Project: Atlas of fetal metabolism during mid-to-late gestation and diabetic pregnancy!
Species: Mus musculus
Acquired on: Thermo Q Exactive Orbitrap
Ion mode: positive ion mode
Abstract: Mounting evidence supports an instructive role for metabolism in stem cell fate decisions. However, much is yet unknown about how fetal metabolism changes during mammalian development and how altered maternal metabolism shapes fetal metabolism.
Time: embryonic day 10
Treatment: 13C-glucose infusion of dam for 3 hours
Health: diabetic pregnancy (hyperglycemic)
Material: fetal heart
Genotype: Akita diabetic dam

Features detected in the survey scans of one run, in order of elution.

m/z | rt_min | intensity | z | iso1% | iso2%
551.1849 | 5.25 | 7.1e4 | - | - | -
106.0506 | 5.25 | 5.9e4 | - | - | -
86.0609 | 5.25 | 5.6e4 | - | - | -
150.0331 | 5.25 | 3.8e4 | - | - | -
492.2209 | 5.25 | 3.4e4 | - | - | -
227.0642 | 5.25 | 3.4e4 | - | - | -
170.0605 | 5.25 | 2.2e4 | - | - | -
383.1931 | 5.25 | 1.9e4 | - | - | -
227.1146 | 5.25 | 1.8e4 | - | - | -
201.0874 | 5.30 | 2.7e5 | 1 | 11 | -
114.0556 | 5.30 | 2.5e5 | - | - | -
194.0488 | 5.30 | 2.1e5 | - | - | -
315.1590 | 5.30 | 2.1e5 | 1 | 13 | -
212.1795 | 5.30 | 8.3e4 | - | - | -
301.0118 | 5.30 | 8.1e4 | - | - | -
212.0536 | 5.30 | 6.3e4 | - | - | -
353.2187 | 5.30 | 6.2e4 | - | - | -
382.2009 | 5.30 | 4.0e4 | - | - | -
173.1289 | 5.30 | 3.6e4 | - | - | -
474.2105 | 5.30 | 3.1e4 | - | - | -
339.0595 | 5.30 | 2.9e4 | - | - | -
217.0688 | 5.30 | 2.6e4 | - | - | -
477.2023 | 5.30 | 1.7e4 | - | - | -
132.0660 | 5.35 | 2.7e5 | - | - | -
213.1238 | 5.35 | 1.9e5 | 1 | 13 | -
205.0825 | 5.35 | 1.5e5 | - | - | -
201.0626 | 5.35 | 9.9e4 | - | - | -
336.0883 | 5.35 | 7.6e4 | - | - | -
327.0084 | 5.35 | 7.4e4 | - | - | -
423.1835 | 5.35 | 6.1e4 | - | - | -
201.0410 | 5.35 | 5.2e4 | - | - | -
201.1242 | 5.35 | 4.5e4 | - | - | -
217.1551 | 5.35 | 4.3e4 | - | - | -
186.0766 | 5.35 | 4.1e4 | - | - | -
184.0722 | 5.35 | 4.1e4 | - | - | -
483.1204 | 5.35 | 3.2e4 | - | - | -
226.1077 | 5.35 | 2.5e4 | - | - | -
157.0249 | 5.35 | 2.4e4 | - | - | -
316.9861 | 5.35 | 2.3e4 | - | - | -
260.1498 | 5.35 | 2.2e4 | - | - | -
605.0317 | 5.35 | 2.1e4 | - | - | -
244.1912 | 5.35 | 1.9e4 | - | - | -
656.3384 | 5.35 | 1.7e4 | - | - | -
147.9841 | 5.35 | 1.5e4 | - | - | -
371.1585 | 5.40 | 2.6e5 | 1 | 12 | -
244.0933 | 5.40 | 2.5e5 | 1 | 13 | -
239.0086 | 5.40 | 2.3e5 | - | - | -
261.1450 | 5.40 | 1.8e5 | - | - | -
212.0614 | 5.40 | 1.7e5 | - | - | -
258.1202 | 5.40 | 1.6e5 | - | - | -
201.0212 | 5.40 | 1.6e5 | - | - | -
212.1311 | 5.40 | 1.5e5 | - | - | -
160.0609 | 5.40 | 1.4e5 | - | - | -
157.0612 | 5.40 | 1.3e5 | - | - | -
226.0748 | 5.40 | 1.3e5 | - | - | -
201.1298 | 5.40 | 1.3e5 | - | - | -
501.0575 | 5.40 | 1.3e5 | - | - | -
232.0950 | 5.40 | 1.2e5 | - | - | -
372.2501 | 5.40 | 1.2e5 | 1 | 18 | -
201.0821 | 5.40 | 1.1e5 | - | - | -
444.1385 | 5.40 | 1.1e5 | 1 | 18 | -
246.1106 | 5.40 | 9.4e4 | - | - | -
322.0531 | 5.40 | 9.0e4 | - | - | -
509.0434 | 5.40 | 7.6e4 | - | - | -
469.0505 | 5.40 | 7.1e4 | - | - | -
130.1595 | 5.40 | 6.9e4 | - | - | -
443.0546 | 5.40 | 6.9e4 | - | - | -
408.0884 | 5.40 | 6.2e4 | - | - | -
244.0756 | 5.40 | 6.2e4 | - | - | -
287.0161 | 5.40 | 5.6e4 | - | - | -
382.0936 | 5.40 | 5.5e4 | - | - | -
639.0917 | 5.40 | 5.4e4 | - | - | -
487.0612 | 5.40 | 5.1e4 | - | - | -
313.1763 | 5.40 | 4.9e4 | - | - | -
167.0456 | 5.40 | 4.4e4 | - | - | -
320.1110 | 5.40 | 4.4e4 | - | - | -
512.1005 | 5.40 | 4.1e4 | - | - | -
300.1449 | 5.40 | 4.0e4 | - | - | -
339.0956 | 5.40 | 3.7e4 | - | - | -
275.1030 | 5.40 | 3.5e4 | - | - | -
212.0788 | 5.40 | 3.3e4 | - | - | -
201.0378 | 5.40 | 3.3e4 | - | - | -
266.1239 | 5.40 | 3.2e4 | - | - | -
839.1351 | 5.40 | 3.2e4 | - | - | -
238.1290 | 5.40 | 2.9e4 | - | - | -
188.0381 | 5.40 | 2.8e4 | - | - | -
390.1336 | 5.40 | 2.8e4 | - | - | -
221.0927 | 5.40 | 2.5e4 | - | - | -
182.0488 | 5.40 | 2.3e4 | - | - | -
170.0817 | 5.40 | 2.3e4 | - | - | -
193.1341 | 5.40 | 2.2e4 | - | - | -
565.2548 | 5.40 | 2.0e4 | - | - | -
135.1020 | 5.40 | 1.7e4 | - | - | -
249.0312 | 5.40 | 1.7e4 | - | - | -
434.3353 | 5.40 | 1.6e4 | - | - | -
279.0301 | 5.45 | 3.0e5 | - | - | -
231.0981 | 5.45 | 2.9e5 | 1 | 12 | -
348.1424 | 5.45 | 2.9e5 | 1 | 13 | -
409.0838 | 5.45 | 1.8e5 | 1 | 16 | -
431.0656 | 5.45 | 1.7e5 | - | - | -
212.0849 | 5.45 | 1.6e5 | - | - | -
199.1811 | 5.45 | 1.5e5 | 1 | 15 | -
623.1241 | 5.45 | 1.4e5 | - | - | -
282.1202 | 5.45 | 1.3e5 | - | - | -
204.0872 | 5.45 | 1.3e5 | - | - | -
119.0708 | 5.45 | 1.1e5 | - | - | -
276.1964 | 5.45 | 1.1e5 | - | - | -
158.0816 | 5.45 | 1.1e5 | - | - | -
295.1294 | 5.45 | 1.1e5 | - | - | -
631.1120 | 5.45 | 1.1e5 | - | - | -
412.1407 | 5.45 | 9.4e4 | - | - | -
439.0546 | 5.45 | 9.2e4 | - | - | -
212.1124 | 5.45 | 7.0e4 | - | - | -
212.1362 | 5.45 | 6.2e4 | - | - | -
101.0605 | 5.45 | 6.0e4 | - | - | -
82.9895 | 5.45 | 6.0e4 | - | - | -
165.0316 | 5.45 | 5.8e4 | - | - | -
212.0747 | 5.45 | 5.1e4 | - | - | -
116.1441 | 5.45 | 4.9e4 | - | - | -
634.1680 | 5.45 | 4.7e4 | - | - | -
212.1090 | 5.45 | 4.4e4 | - | - | -
406.1826 | 5.45 | 3.7e4 | - | - | -
512.1476 | 5.45 | 3.6e4 | - | - | -
642.1542 | 5.45 | 3.4e4 | - | - | -
461.1902 | 5.45 | 3.3e4 | - | - | -
483.0470 | 5.45 | 3.2e4 | - | - | -
418.1645 | 5.45 | 3.0e4 | - | - | -
238.1077 | 5.45 | 3.0e4 | - | - | -
447.0392 | 5.45 | 2.9e4 | - | - | -
587.0201 | 5.45 | 2.7e4 | - | - | -
420.1264 | 5.45 | 2.4e4 | - | - | -
160.9669 | 5.45 | 2.3e4 | - | - | -
845.1435 | 5.45 | 2.2e4 | - | - | -
145.0975 | 5.45 | 2.1e4 | - | - | -
342.9827 | 5.45 | 1.9e4 | - | - | -
288.1448 | 5.45 | 1.5e4 | - | - | -
526.1631 | 5.51 | 1.9e5 | 1 | 22 | -
518.1774 | 5.51 | 1.6e5 | 1 | 16 | -
212.1762 | 5.51 | 1.3e5 | - | - | -
212.1061 | 5.51 | 1.2e5 | - | - | -
201.0643 | 5.51 | 9.4e4 | - | - | -
200.9753 | 5.51 | 9.2e4 | - | - | -
129.1027 | 5.51 | 8.9e4 | - | - | -
178.1078 | 5.51 | 7.6e4 | - | - | -
527.0541 | 5.51 | 6.8e4 | - | - | -
343.1535 | 5.51 | 5.0e4 | - | - | -
653.0936 | 5.51 | 4.8e4 | - | - | -
430.0693 | 5.51 | 4.7e4 | - | - | -
525.1672 | 5.51 | 4.6e4 | - | - | -
450.0969 | 5.51 | 4.3e4 | - | - | -
816.2230 | 5.51 | 3.4e4 | 1 | 56 | -
198.1243 | 5.51 | 3.3e4 | - | - | -
322.1615 | 5.51 | 2.6e4 | - | - | -
257.1865 | 5.51 | 2.6e4 | - | - | -
667.0884 | 5.51 | 2.4e4 | - | - | -
861.1164 | 5.51 | 2.4e4 | - | - | -
230.1028 | 5.51 | 2.3e4 | - | - | -
461.0358 | 5.51 | 2.3e4 | - | - | -
168.0693 | 5.51 | 2.1e4 | - | - | -
79.5322 | 5.51 | 2.0e4 | - | - | -
147.1132 | 5.51 | 1.9e4 | - | - | -
249.1456 | 5.51 | 1.8e4 | - | - | -
396.1093 | 5.56 | 3.1e5 | 1 | 12 | -
118.0526 | 5.56 | 2.6e5 | - | - | -
645.1081 | 5.56 | 1.8e5 | 1 | 15 | -
422.1058 | 5.56 | 1.8e5 | - | - | -
445.0620 | 5.56 | 1.1e5 | - | - | -
224.1133 | 5.56 | 1.1e5 | - | - | -
222.0977 | 5.56 | 1.0e5 | - | - | -
215.0948 | 5.56 | 7.4e4 | - | - | -
421.1093 | 5.56 | 5.2e4 | - | - | -
212.1167 | 5.56 | 4.5e4 | - | - | -
604.1403 | 5.56 | 4.3e4 | - | - | -
192.0872 | 5.56 | 4.3e4 | - | - | -
276.1445 | 5.56 | 4.2e4 | - | - | -
656.1498 | 5.56 | 3.9e4 | - | - | -
661.0792 | 5.56 | 3.7e4 | - | - | -
246.1342 | 5.56 | 3.6e4 | - | - | -
196.0975 | 5.56 | 3.2e4 | - | - | -
630.1142 | 5.56 | 2.9e4 | - | - | -
344.1281 | 5.56 | 2.9e4 | - | - | -
158.0452 | 5.56 | 2.4e4 | - | - | -
359.1843 | 5.56 | 2.2e4 | - | - | -
196.0808 | 5.56 | 1.6e4 | - | - | -
212.0139 | 5.61 | 1.7e5 | - | - | -
175.0718 | 5.61 | 1.7e5 | - | - | -
206.1392 | 5.61 | 1.7e5 | - | - | -
356.2185 | 5.61 | 1.6e5 | 1 | 18 | -
278.1239 | 5.61 | 1.6e5 | 1 | 23 | -
529.2202 | 5.61 | 1.1e5 | 1 | 23 | -
118.1046 | 5.61 | 8.7e4 | - | - | -
306.1916 | 5.61 | 6.1e4 | - | - | -
500.0830 | 5.61 | 5.3e4 | - | - | -
339.2030 | 5.61 | 3.9e4 | - | - | -
432.0696 | 5.61 | 3.7e4 | - | - | -
167.1547 | 5.61 | 3.6e4 | - | - | -
632.1154 | 5.61 | 3.3e4 | - | - | -
339.1771 | 5.61 | 3.3e4 | - | - | -
238.0751 | 5.61 | 2.8e4 | - | - | -
312.1658 | 5.61 | 2.7e4 | - | - | -
